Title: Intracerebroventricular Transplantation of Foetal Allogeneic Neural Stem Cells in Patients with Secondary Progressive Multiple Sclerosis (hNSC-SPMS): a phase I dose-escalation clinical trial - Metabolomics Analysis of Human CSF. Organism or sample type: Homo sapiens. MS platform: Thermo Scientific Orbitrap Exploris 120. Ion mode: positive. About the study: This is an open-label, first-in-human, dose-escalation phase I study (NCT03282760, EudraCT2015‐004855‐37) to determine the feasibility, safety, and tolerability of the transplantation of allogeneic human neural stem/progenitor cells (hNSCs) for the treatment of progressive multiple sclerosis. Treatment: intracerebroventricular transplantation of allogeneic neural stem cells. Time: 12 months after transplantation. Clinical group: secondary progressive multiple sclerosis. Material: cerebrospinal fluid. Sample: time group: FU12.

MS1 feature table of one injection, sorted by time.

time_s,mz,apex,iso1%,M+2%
193,917.1531,1.5e5,88,65
193,744.8523,9.6e4,-,-
193,676.8648,7.7e4,-,-
193,687.0858,5.2e4,50,-
193,498.9015,7.9e5,9,-
193,540.8897,3.1e5,-,-
193,702.8640,3.0e5,-,-
193,608.8773,2.6e5,-,-
193,634.8765,2.6e5,14,-
193,472.9021,2.5e5,13,-
193,838.8388,1.6e5,-,-
193,431.9173,1.2e5,35,-
193,597.1166,8.9e4,40,39
193,642.1750,7.9e4,51,32
193,906.8262,7.3e4,-,-
193,845.1131,6.8e4,-,-
193,846.1137,6.1e4,75,-
194,334.3105,2.9e5,26,-
194,912.1977,1.7e5,78,59
194,779.5496,1.1e5,44,-
194,354.3367,7.6e4,-,-
194,774.5945,7.0e4,-,-
194,83.0605,2.5e5,-,-
194,87.0918,1.7e5,-,-
194,101.0712,8.4e4,-,-
194,521.2037,2.0e5,26,16
194,579.1060,6.7e4,-,-
195,859.1649,1.7e5,64,58
195,735.5236,1.5e5,41,12
195,709.1484,7.1e4,65,39
195,730.5680,5.9e4,40,-
195,341.3051,7.3e5,22,-
195,630.1746,5.5e5,56,32
195,703.1174,3.9e5,48,35
195,657.1127,1.8e5,53,37
195,725.0993,1.1e5,57,48
195,248.1476,5.0e4,-,-
195,639.1012,1.7e5,53,35
195,479.3709,1.0e5,28,-
195,567.0615,5.4e4,38,-
196,763.0841,5.3e5,58,45
196,783.1673,4.4e5,64,42
196,691.4971,2.2e5,41,11
196,785.0660,1.5e5,56,41
196,717.0787,1.4e5,38,33
196,655.1042,1.3e5,54,-
196,778.2122,1.1e5,80,60
196,114.0735,5.8e4,-,-
196,935.1632,5.6e4,76,74
196,102.1279,2.7e5,-,-
196,163.0978,9.4e4,-,-
196,686.5420,9.2e4,34,-
196,124.0870,6.0e5,-,-
196,99.0555,4.5e5,-,-
196,83.0605,4.1e5,-,-
196,87.0918,1.3e5,-,-
196,95.0606,5.9e4,-,-
196,716.1546,5.9e4,63,21
197,670.2424,6.3e5,52,26
197,113.0711,5.7e5,-,-
197,663.1403,2.0e5,47,39
197,334.3105,1.5e5,35,-
197,101.0712,8.5e4,-,-
197,715.1542,7.6e4,-,-
197,125.0711,5.9e4,-,-
197,669.2416,8.4e5,-,-
197,664.2861,2.4e5,63,26
197,642.5158,8.6e4,-,-
197,488.8728,8.2e4,-,-
197,556.8597,6.3e4,-,-
197,845.1130,7.9e4,-,-
197,647.4709,2.6e5,40,-
198,614.1659,4.8e5,33,-
198,654.2105,3.5e5,-,-
198,603.4448,2.8e5,-,-
198,616.1412,2.6e5,-,-
198,249.0586,1.8e5,-,-
198,382.0445,1.5e5,-,-
198,603.1031,1.2e5,-,-
199,618.1275,6.8e5,41,47
199,264.0902,4.4e5,-,-
199,429.0887,3.7e5,-,-
199,167.0554,3.4e5,-,-
199,281.0519,2.3e5,-,-
199,242.0737,2.3e5,-,-
199,149.0448,2.0e5,-,-
199,298.0821,1.7e5,-,-
199,225.0429,1.6e5,-,-
199,308.0257,4.1e5,-,-
199,373.0808,3.9e5,-,-
199,207.0324,3.6e5,-,-
199,691.1093,3.5e5,38,-
199,449.1142,2.9e5,-,-
199,190.0714,2.8e5,-,-
199,322.0776,2.2e5,-,-
199,375.0952,2.0e5,-,-
199,158.4125,1.9e5,-,-
199,615.1633,1.5e5,-,-
199,617.1198,6.3e5,-,-
199,769.1255,5.6e5,63,41
199,596.1381,1.9e5,-,-
199,281.0474,1.1e5,-,-
199,250.0558,1.1e5,-,-
200,658.1306,4.6e5,54,-
200,299.0618,3.5e5,-,-
200,80.0370,2.6e5,-,-
200,79.0291,1.6e5,-,-
200,559.4185,2.4e5,-,-
200,463.1306,7.1e5,-,-
200,331.2842,4.3e5,-,-
200,616.1414,1.4e5,-,-
200,627.1192,1.6e5,-,-
201,114.0735,4.4e5,-,-
201,912.1974,3.5e5,80,62
201,917.1530,1.8e5,-,-
201,69.0447,1.6e5,-,-
201,67.0416,1.0e5,-,-
201,88.0758,8.6e4,-,-
201,80.0495,6.7e5,-,-
201,554.1762,5.6e5,47,25
201,775.1567,3.2e5,74,42
201,667.1768,2.6e5,65,40
201,918.1535,1.7e5,-,-
201,515.3920,1.3e5,-,-
201,130.1591,1.3e5,-,-
201,147.9837,5.9e4,-,-
201,116.1435,5.7e4,-,-
201,724.1646,5.2e4,58,-
201,702.2139,6.0e5,64,40
201,595.1376,2.8e5,-,-
201,693.1177,2.4e5,42,37
201,808.2227,1.2e5,-,-
201,121.9663,1.0e5,-,-
201,729.1519,9.4e4,-,-
201,853.1334,9.1e4,70,-
201,743.1745,7.9e4,-,-
201,688.1623,6.8e4,-,-
201,807.1285,5.3e4,-,-
201,124.0871,5.4e5,-,-
201,113.0711,5.1e5,-,-
201,83.0605,4.9e5,-,-
201,471.3658,1.2e5,-,-
201,745.1543,1.0e5,-,-
201,217.1046,9.6e4,-,-
201,746.1553,8.0e4,69,-
201,112.0182,7.3e4,-,-
201,125.0711,5.2e4,-,-
202,719.2057,9.4e4,56,44
202,179.0927,8.5e4,-,-
202,140.0683,1.8e5,-,-
203,739.6065,1.7e5,36,-
203,386.2753,8.3e4,45,-
203,248.1476,7.0e4,-,-
203,381.2976,7.9e5,23,2
203,341.3051,7.3e5,23,-
203,87.0918,8.4e4,-,-
203,449.2850,7.2e4,-,-
203,267.2683,6.5e4,-,-
203,427.3395,5.1e4,-,-
203,124.0871,2.6e5,-,-
203,83.0605,1.6e5,-,-
203,859.1652,1.4e5,77,67
204,373.0807,5.2e4,-,-
204,845.1131,4.8e5,71,62
204,805.1496,1.8e5,-,-
204,614.1432,1.7e5,54,47
204,806.1499,1.5e5,65,31
204,806.2443,1.4e5,66,57
204,775.1566,1.1e5,67,37
204,840.1577,9.0e4,76,79
204,619.0986,4.6e5,44,29
204,799.1412,8.5e4,77,59
204,701.1380,8.7e4,44,32
204,655.1331,7.6e4,44,39
204,383.3133,6.4e4,-,-
205,216.9227,2.3e5,-,-
205,686.1827,2.8e5,58,43
205,691.1381,2.7e5,52,46
205,487.1090,1.9e5,-,-
205,649.1247,1.7e5,-,-
205,113.0711,3.4e5,-,-
205,83.0605,3.2e5,-,-
205,124.0871,3.1e5,-,-
205,87.0918,1.3e5,-,-
205,101.0712,9.7e4,-,-
205,651.1224,6.3e4,46,-
206,270.9777,1.1e5,-,-
206,650.1252,7.8e4,-,-
206,554.1401,5.0e4,37,-
206,559.0955,1.5e5,41,22
206,521.1184,6.4e4,35,-
206,723.1646,5.6e4,-,-
207,931.2045,6.0e4,-,-
207,932.2051,5.8e4,76,53
207,147.9837,6.1e4,-,-
207,859.1300,6.2e4,-,-
208,693.1175,2.8e5,59,36
208,698.4998,1.1e5,43,12
208,631.1715,1.1e5,41,-
208,797.3795,8.9e4,54,-
208,124.0871,3.9e5,-,-
208,83.0605,3.6e5,-,-
208,87.0918,2.6e5,-,-
208,101.0711,1.0e5,-,-
208,670.4684,8.9e5,49,11
208,691.3975,1.1e5,39,-
208,860.1303,6.2e4,-,-
208,653.4412,5.1e4,56,-
209,762.1809,8.6e5,65,50
209,835.1238,3.7e5,60,48
209,745.1544,1.8e5,58,49
209,626.2160,1.3e5,44,-
209,727.1435,1.2e5,66,35
209,688.1621,9.5e4,52,41
209,595.1374,7.7e4,-,-
209,799.1414,7.6e4,-,-
209,685.1873,5.2e4,-,-
209,805.1495,1.1e5,79,60
209,114.0735,8.5e4,-,-
209,88.0758,8.1e4,-,-
209,922.1497,7.1e4,-,-
209,873.1369,5.8e4,-,-
210,877.1605,1.0e5,-,-
210,912.1978,8.7e5,80,69
210,817.1938,2.9e5,75,59
210,110.0715,1.4e5,-,-
210,879.1664,1.0e5,65,-
210,878.1608,9.4e4,-,-
210,153.1135,8.1e4,-,-
210,940.2313,6.0e4,-,-
210,878.2466,5.0e4,-,-
210,99.0555,6.7e5,-,-
210,85.0762,6.3e5,-,-
210,83.0605,6.0e5,-,-
210,124.0871,6.0e5,-,-
210,113.0711,5.5e5,-,-
210,97.0762,2.9e5,-,-
210,128.1183,1.9e5,-,-
210,87.0918,1.7e5,-,-
210,126.1027,1.5e5,-,-
210,111.0918,1.4e5,-,-
210,163.0978,1.4e5,-,-
210,101.0711,1.2e5,-,-
210,880.2637,1.2e5,76,59
210,95.0605,1.1e5,-,-
210,112.0871,1.0e5,-,-
210,149.0822,6.4e4,-,-
210,925.1737,6.0e4,80,66
210,161.0822,5.9e4,-,-
212,529.0847,2.0e5,42,25
212,524.1292,5.8e4,46,28
212,83.0605,1.7e5,-,-
212,619.1350,5.6e4,47,-
213,649.1247,9.1e4,53,39
213,727.1435,5.7e4,-,-
213,595.1557,5.6e4,37,-
213,780.1914,3.4e5,-,-
213,782.1889,2.7e5,63,22
214,807.1289,5.3e4,56,38
214,124.0870,4.1e5,-,-
214,83.0605,3.2e5,-,-
214,166.0975,5.3e4,-,-
214,871.3982,5.6e4,-,-
214,767.1362,5.5e5,64,51
214,284.2948,5.5e5,18,-
214,87.0918,8.9e4,-,-
215,764.1786,1.2e5,53,20
215,769.1147,5.5e4,-,-
215,743.2604,6.7e5,-,-
215,745.2587,2.6e5,43,18
215,363.9298,9.6e4,-,-
215,647.1663,1.5e5,57,32
215,135.0029,1.0e5,-,-
215,248.1699,5.2e4,-,-
216,83.0605,2.8e5,-,-
216,738.3049,1.3e5,59,36
216,744.2613,4.2e5,-,-
216,718.2090,3.7e5,63,42
216,906.8262,1.0e5,15,-
217,87.0918,1.5e5,-,-
217,431.9173,1.1e5,-,-
217,111.0919,1.1e5,-,-
217,556.8602,9.4e4,-,-
217,676.8646,9.3e4,-,-
217,739.1382,8.2e4,65,48
217,153.1135,5.0e4,-,-
217,294.9390,8.1e5,5,-
217,472.9021,3.1e5,-,-
217,488.8726,1.2e5,-,-
217,785.1657,1.2e5,40,18
217,843.1336,6.5e4,53,39
217,699.5032,5.5e4,-,-
217,227.9548,2.3e5,-,-
217,420.8851,1.3e5,-,-
217,855.2067,9.1e4,-,-
217,667.1770,8.5e4,57,-
217,228.9557,7.0e4,-,-
217,760.2016,5.2e4,58,-
217,703.4550,4.4e5,47,14
217,726.5310,5.5e4,52,-
218,737.1592,2.7e5,62,43
218,719.2281,2.0e5,42,-
218,698.4995,1.2e5,-,-
218,856.2069,7.2e4,57,26
218,704.1935,4.4e5,56,41
218,669.1564,2.7e5,62,45
218,352.8976,1.1e5,-,-
218,777.1359,9.4e4,63,50
218,769.1153,6.6e4,-,-
219,124.0870,6.5e5,-,-
219,83.0605,4.5e5,-,-
219,770.1152,5.3e4,77,-
219,693.1175,4.1e5,52,42
219,688.1620,1.6e5,55,37
220,945.2001,9.8e4,78,72
220,567.8923,7.0e4,-,-
220,85.0762,5.8e5,-,-
220,124.0870,4.9e5,-,-
220,83.0605,3.8e5,-,-
220,691.1747,1.6e5,59,42
220,87.0918,1.5e5,-,-
220,686.2190,1.2e5,62,-
220,111.0919,9.7e4,-,-
220,101.0711,9.4e4,-,-
221,689.4820,8.3e4,41,-
221,859.1275,7.5e4,49,-
221,761.1047,6.7e4,51,-
221,688.2161,6.2e4,-,-
221,310.3105,4.7e5,20,-
221,762.1809,2.6e5,62,52
221,767.1365,1.9e5,71,45
221,745.1538,1.1e5,76,59
221,727.1445,8.6e4,46,37
221,404.3500,8.4e4,-,-
221,835.1243,5.3e4,-,-
221,780.1927,7.9e5,-,-
221,113.0711,6.1e5,-,-
221,83.0605,5.0e5,-,-
221,124.0871,4.9e5,-,-
221,87.0918,1.7e5,-,-
221,808.2250,9.1e4,73,-
221,125.0710,6.2e4,-,-
221,108.0684,5.7e4,-,-
221,789.1174,5.2e4,56,58
222,807.1270,6.7e4,-,-
222,808.1297,6.0e4,-,-
222,929.2678,7.9e4,-,-
222,319.2995,5.5e4,-,-
222,645.4549,2.3e5,34,-
222,166.0975,6.6e4,-,-
222,332.2877,6.3e4,-,-
222,872.1597,6.1e4,-,-
223,641.1346,7.6e4,-,-
223,81.0529,6.7e4,-,-
223,551.1653,7.1e4,-,-
223,100.1123,6.6e4,-,-
223,751.1420,1.2e5,-,-
223,249.0585,9.3e4,-,-
224,355.0700,9.0e5,-,-
224,389.1119,7.0e5,28,-
224,331.2843,6.7e5,-,-
224,503.1080,6.7e5,37,29
224,535.1704,4.8e5,-,-
224,725.1629,4.8e5,71,-
224,593.1577,4.3e5,45,-
224,313.2737,3.6e5,-,-
224,322.0778,3.5e5,-,-
224,248.0589,3.5e5,-,-
224,167.0554,2.5e5,-,-
224,768.1612,1.9e5,49,-
224,298.0819,1.7e5,-,-
224,174.1277,1.5e5,-,-
224,299.0793,1.3e5,-,-
224,728.1607,1.3e5,-,-
224,301.0587,1.0e5,-,-
224,415.0367,9.5e4,-,-
224,299.0618,5.2e5,-,-
224,918.1657,3.8e5,-,-
224,601.4288,3.7e5,40,-
224,281.0514,2.2e5,-,-
224,382.0446,1.3e5,-,-
224,300.0612,9.2e4,-,-
224,195.4222,6.5e4,-,-
224,766.1647,3.4e5,-,-
224,359.0285,2.2e5,-,-
224,229.1410,8.1e4,-,-
224,767.1632,3.0e5,-,-
224,727.1614,2.2e5,-,-
224,391.1089,1.1e5,-,-
225,704.1922,6.7e5,54,46
225,669.1567,4.5e5,-,-
225,429.0889,3.8e5,27,-
225,670.1566,3.3e5,46,-
225,849.1756,8.7e5,66,49
225,557.4026,6.5e5,33,-
225,889.2321,2.2e5,76,71
225,67.0416,9.4e4,-,-
225,917.1643,6.7e5,-,-
225,919.1612,4.1e5,52,-
225,765.1578,2.6e5,-,-
